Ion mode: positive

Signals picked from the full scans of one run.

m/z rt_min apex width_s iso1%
346.256 10.00 4.3e3 3 -
133.063 10.00 3.0e3 8 -
229.142 10.01 9.6e3 3 -
354.286 10.01 2.4e3 16 -
229.139 10.01 9.9e3 26 -
532.384 10.01 8.3e3 40 -
236.070 10.01 5.7e3 4 -
110.071 10.02 5.1e3 173 -
166.102 10.03 5.0e3 3 -
812.611 10.03 3.5e3 33 -
577.414 10.03 2.5e3 59 29
834.595 10.06 4.0e3 26 -
788.610 10.10 5.3e3 21 -
876.569 10.10 4.4e3 22 -
136.021 10.14 4.4e3 168 -
218.151 10.14 2.6e3 44 -
236.070 10.16 5.3e3 8 -
558.484 10.17 5.9e3 4 34
518.492 10.17 5.2e3 4 36
492.477 10.18 4.5e3 4 33
220.023 10.18 5.3e3 40 -
236.073 10.19 4.9e3 3 -
781.549 10.21 2.4e3 5 -
236.070 10.22 5.2e3 3 -
725.556 10.22 2.5e3 20 -
876.576 10.23 3.0e3 4 -
783.570 10.24 1.7e4 14 -
217.104 10.25 8.7e3 10 -
236.073 10.28 5.0e3 5 -
166.107 10.29 4.5e3 2 -
166.103 10.34 4.6e3 3 -
236.073 10.37 5.6e3 4 13
217.104 10.38 8.6e3 15 -
229.139 10.43 8.4e3 16 -
788.619 10.43 3.1e3 2 -
236.073 10.47 5.6e3 5 -
230.141 10.48 2.4e3 23 -
167.153 10.49 3.2e3 2 -
164.116 10.49 3.1e3 4 -
152.118 10.49 2.6e3 26 -
279.092 10.50 8.5e3 39 -
138.102 10.50 7.2e3 137 -
310.313 10.50 6.3e3 3 -
393.213 10.50 6.0e3 3 -
167.994 10.50 5.3e3 1 -
140.999 10.50 4.8e3 2 -
111.091 10.51 1.2e4 12 7
166.106 10.51 7.4e3 14 -
150.102 10.51 5.8e3 13 -
149.081 10.51 4.6e3 115 -
274.273 10.51 3.6e3 4 21
100.112 10.52 6.5e3 15 -
97.076 10.53 4.7e3 86 -
370.355 10.56 5.0e3 5 14
437.189 10.57 5.2e3 3 31
229.139 10.58 5.7e3 2 -
881.757 10.58 3.3e3 3 58
361.232 10.58 1.3e4 3 -
713.443 10.58 1.0e4 3 31
236.073 10.58 9.7e3 3 -
359.240 10.58 9.2e3 3 -
185.115 10.58 6.5e3 94 -
326.875 10.58 5.3e3 3 -
301.075 10.58 4.9e3 3 -
218.151 10.58 4.5e3 9 -
123.963 10.58 4.3e3 1 -
441.299 10.58 3.4e3 3 -
425.215 10.58 3.3e3 2 -
882.494 10.58 2.5e3 3 -
605.440 10.58 2.4e3 3 -
106.059 10.59 1.6e4 1 -
165.112 10.59 1.2e4 3 -
121.966 10.59 9.7e3 1 -
148.086 10.59 5.8e3 17 -
254.138 10.59 4.9e3 2 -
189.114 10.59 3.7e3 11 -
261.130 10.59 1.7e4 4 -
666.483 10.59 1.6e4 1 -
305.157 10.59 1.5e4 3 -
523.855 10.59 1.3e4 2 -
880.581 10.59 9.8e3 1 -
866.518 10.59 7.6e3 1 -
620.438 10.59 7.6e3 1 -
664.462 10.59 5.3e3 2 -
818.594 10.60 1.8e4 2 -
964.536 10.60 1.8e4 1 -
823.535 10.60 1.4e4 2 -
872.541 10.60 1.1e4 2 -
721.476 10.60 1.0e4 1 -
393.211 10.60 8.9e3 1 -
709.583 10.60 7.6e3 2 -
309.088 10.60 7.3e3 2 -
922.563 10.60 6.3e3 2 -
306.892 10.60 6.0e3 5 -
793.068 10.60 1.8e4 2 115
764.544 10.60 1.8e4 2 -
728.528 10.60 1.7e4 3 -
740.531 10.60 1.4e4 2 -
198.939 10.60 1.3e4 2 -
288.920 10.60 1.2e4 11 -
385.903 10.60 1.1e4 1 -
797.590 10.60 1.1e4 2 -
825.536 10.60 1.1e4 2 -
805.063 10.60 9.8e3 2 -
842.525 10.60 9.8e3 2 -
785.073 10.60 9.0e3 2 60
762.481 10.60 8.9e3 3 -
257.939 10.60 8.7e3 4 -
722.507 10.60 8.0e3 1 -
868.533 10.60 6.2e3 2 -
820.604 10.60 6.1e3 3 -
766.056 10.60 5.9e3 2 -
894.550 10.60 5.5e3 2 -
861.622 10.60 4.8e3 2 -
437.787 10.60 3.8e3 3 -
792.058 10.61 1.8e4 1 -
716.519 10.61 1.7e4 2 -
700.529 10.61 1.7e4 2 39
751.052 10.61 1.7e4 2 -
404.787 10.61 1.7e4 2 61
361.270 10.61 1.6e4 2 -
703.844 10.61 1.5e4 1 -
477.754 10.61 1.5e4 2 -
385.755 10.61 1.5e4 2 50
719.581 10.61 1.4e4 2 -
730.529 10.61 1.4e4 2 -
386.761 10.61 1.4e4 2 -
594.485 10.61 1.3e4 2 -
416.782 10.61 1.2e4 2 -
764.055 10.61 1.2e4 2 -
736.586 10.61 1.2e4 2 -
717.589 10.61 1.2e4 2 -
463.741 10.61 1.1e4 2 -
772.061 10.61 1.1e4 2 47
339.220 10.61 1.1e4 2 -
426.319 10.61 9.7e3 2 -
738.530 10.61 9.6e3 2 -
405.788 10.61 9.6e3 2 55
583.508 10.61 9.5e3 2 38
331.843 10.61 9.5e3 10 -
378.748 10.61 9.2e3 3 -
689.559 10.61 8.6e3 2 -
336.220 10.61 8.3e3 2 -
611.539 10.61 8.2e3 2 -
490.813 10.61 8.2e3 3 -
382.750 10.61 8.0e3 2 -
775.041 10.61 8.0e3 2 -
410.761 10.61 7.8e3 2 59
346.258 10.61 7.3e3 2 -
788.047 10.61 6.6e3 2 -
781.064 10.61 5.8e3 1 -
476.749 10.61 5.7e3 3 -
464.347 10.61 5.3e3 2 -
456.757 10.61 5.3e3 2 -
544.337 10.61 5.2e3 2 -
585.522 10.61 5.2e3 2 -
609.526 10.61 5.0e3 2 -
484.282 10.61 4.9e3 3 -
240.965 10.61 4.0e3 2 -
526.291 10.61 3.7e3 2 -
606.557 10.61 2.8e3 2 -
815.698 10.61 1.7e4 2 35
390.747 10.61 1.4e4 3 -
575.502 10.61 1.4e4 3 -
364.260 10.61 1.3e4 2 -
395.755 10.61 1.3e4 3 -
702.544 10.61 1.1e4 2 -
625.517 10.61 1.1e4 3 42
380.269 10.61 9.7e3 3 -
476.313 10.61 9.6e3 2 -
143.979 10.61 9.2e3 3 -
485.742 10.61 8.6e3 3 52
599.502 10.61 7.3e3 3 -
473.735 10.61 6.9e3 2 -
395.250 10.61 6.9e3 3 -
343.788 10.61 6.6e3 2 -
822.641 10.61 6.1e3 3 45
396.264 10.61 6.0e3 3 -
759.052 10.61 6.0e3 2 -
383.788 10.61 5.0e3 3 -
801.051 10.61 4.5e3 2 -
377.738 10.61 4.4e3 3 -
369.742 10.61 4.3e3 3 -
653.552 10.61 3.9e3 2 -
434.306 10.61 3.9e3 3 77
801.684 10.61 3.8e3 1 -
651.532 10.61 3.7e3 2 -
862.512 10.61 3.6e3 2 -
489.752 10.61 3.5e3 1 -
462.824 10.61 3.3e3 3 -
379.250 10.62 1.7e4 3 -
472.734 10.62 1.4e4 3 51
242.913 10.62 1.1e4 6 -
928.497 10.62 9.5e3 2 -
299.890 10.62 9.0e3 3 -
378.208 10.62 8.3e3 3 -
289.888 10.62 8.2e3 3 -
215.924 10.62 6.4e3 3 -
471.722 10.62 6.4e3 3 -
472.231 10.62 5.2e3 3 -
